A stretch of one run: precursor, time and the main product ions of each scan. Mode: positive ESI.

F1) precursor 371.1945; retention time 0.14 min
mz:59.062 int:100
mz:88.112 int:3
mz:101.066 int:4
mz:111.043 int:5
mz:129.053 int:30
mz:147.064 int:9
mz:175.114 int:3
mz:212.930 int:5
mz:224.120 int:7
mz:244.933 int:5
mz:259.206 int:4
mz:268.271 int:4
mz:268.965 int:4
mz:268.981 int:7
mz:295.994 int:8
mz:309.068 int:8
mz:354.220 int:12
mz:354.377 int:10

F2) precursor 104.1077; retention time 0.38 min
mz:58.066 int:39
mz:59.074 int:4
mz:60.082 int:56
mz:104.105 int:100

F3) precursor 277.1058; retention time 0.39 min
mz:112.896 int:100
mz:136.939 int:7
mz:277.104 int:71

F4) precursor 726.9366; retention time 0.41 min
mz:136.940 int:25
mz:234.917 int:46
mz:268.830 int:20
mz:292.874 int:79
mz:300.945 int:32
mz:308.851 int:20
mz:316.923 int:22
mz:332.891 int:59
mz:334.890 int:42
mz:432.863 int:31
mz:448.813 int:34
mz:472.850 int:21
mz:528.848 int:21
mz:530.842 int:72
mz:546.787 int:48
mz:562.929 int:23
mz:628.822 int:100
mz:726.930 int:61

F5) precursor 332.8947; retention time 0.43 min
mz:136.940 int:100
mz:234.917 int:72
mz:332.895 int:33

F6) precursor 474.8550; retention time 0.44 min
mz:112.896 int:21
mz:114.892 int:33
mz:136.939 int:34
mz:136.975 int:5
mz:176.876 int:5
mz:218.945 int:5
mz:234.911 int:8
mz:278.954 int:14
mz:279.043 int:6
mz:292.872 int:21
mz:294.875 int:100
mz:294.928 int:36
mz:310.841 int:5
mz:332.921 int:12
mz:376.930 int:66
mz:377.120 int:5
mz:392.909 int:57
mz:474.856 int:69

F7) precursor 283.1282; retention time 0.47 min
mz:114.961 int:8
mz:119.056 int:2
mz:119.084 int:2
mz:121.105 int:3
mz:162.985 int:3
mz:171.024 int:2
mz:201.086 int:9
mz:208.974 int:6
mz:212.124 int:2
mz:213.129 int:8
mz:222.813 int:2
mz:222.931 int:6
mz:223.025 int:2
mz:223.139 int:2
mz:227.202 int:3
mz:265.178 int:5
mz:265.214 int:5
mz:283.132 int:100

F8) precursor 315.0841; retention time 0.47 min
mz:116.891 int:1
mz:136.941 int:3
mz:150.973 int:1
mz:194.980 int:1
mz:197.058 int:1
mz:214.868 int:1
mz:255.009 int:1
mz:257.224 int:3
mz:297.180 int:1
mz:315.084 int:100

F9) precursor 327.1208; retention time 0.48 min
mz:98.983 int:3
mz:112.896 int:2
mz:139.018 int:1
mz:152.065 int:3
mz:160.901 int:2
mz:174.983 int:2
mz:175.006 int:2
mz:197.055 int:4
mz:212.036 int:1
mz:229.099 int:2
mz:229.142 int:9
mz:235.099 int:6
mz:245.116 int:5
mz:251.037 int:4
mz:271.132 int:5
mz:291.196 int:2
mz:309.162 int:2
mz:327.120 int:100

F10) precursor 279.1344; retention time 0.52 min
mz:121.029 int:5
mz:149.023 int:100
mz:205.086 int:13

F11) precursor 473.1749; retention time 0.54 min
mz:59.063 int:55
mz:86.075 int:2
mz:97.080 int:4
mz:112.897 int:2
mz:136.943 int:4
mz:180.053 int:3
mz:211.075 int:2
mz:234.930 int:3
mz:283.098 int:4
mz:292.879 int:8
mz:343.108 int:3
mz:343.141 int:5
mz:375.202 int:2
mz:399.146 int:3
mz:399.252 int:11
mz:415.218 int:7
mz:473.176 int:100

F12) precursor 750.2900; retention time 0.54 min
mz:364.120 int:100
mz:425.136 int:23
mz:750.285 int:16

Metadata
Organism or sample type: Mus musculus
This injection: strain: C57BL/6; material: dorsal root ganglia; time: 16 weeks of age; treatment: high-fat diet
Title: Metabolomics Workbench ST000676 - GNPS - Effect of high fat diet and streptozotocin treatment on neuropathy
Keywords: Metabolomics Workbench, ST000676, MS analysis
